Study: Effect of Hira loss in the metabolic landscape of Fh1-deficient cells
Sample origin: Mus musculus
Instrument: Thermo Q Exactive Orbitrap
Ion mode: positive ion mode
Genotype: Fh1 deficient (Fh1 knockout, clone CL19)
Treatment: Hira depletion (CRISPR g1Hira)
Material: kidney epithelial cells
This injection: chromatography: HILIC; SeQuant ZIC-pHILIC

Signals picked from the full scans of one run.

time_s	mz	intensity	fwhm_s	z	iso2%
193	144.982	2.2e6	13	-	-
193	241.154	1.5e6	83	-	-
193	114.062	6.5e5	6	-	-
193	346.031	4.1e5	48	-	-
194	230.248	1.8e6	15	1	-
194	114.069	1.1e6	10	-	-
194	98.983	4.2e5	10	-	-
194	115.086	3.4e5	8	-	-
195	132.065	3.9e5	12	-	-
195	146.117	2.9e5	15	-	-
195	320.294	2.6e5	24	-	-
197	496.276	7.0e5	10	1	-
197	229.154	5.6e5	14	-	-
197	136.048	4.1e5	10	-	-
197	155.093	3.9e5	8	-	-
197	284.171	2.8e5	7	-	-
197	352.197	2.4e5	8	-	-
198	307.143	4.8e5	10	-	-
198	300.289	3.6e5	16	-	-
198	86.071	3.2e5	9	-	-
198	440.066	3.1e5	7	-	-
198	442.063	2.9e5	8	-	-
199	158.118	8.7e5	12	-	-
199	114.060	4.3e5	7	-	-
199	144.102	2.3e5	29	-	-
200	137.046	2.4e5	9	-	-
201	166.073	8.2e5	17	-	-
201	242.158	2.6e5	36	-	-
202	114.055	3.0e5	7	-	-
202	187.127	3.0e5	72	-	-
202	189.073	2.2e5	5	-	-
203	212.112	4.0e5	27	-	-
205	131.049	1.1e6	5	-	-
205	212.074	2.3e5	20	-	-
206	171.149	9.1e5	50	-	-
207	746.602	2.4e5	10	-	-
207	420.168	2.4e5	10	-	-
208	144.081	2.3e6	8	1	-
208	167.083	2.2e6	8	-	-
208	212.083	1.8e6	6	-	-
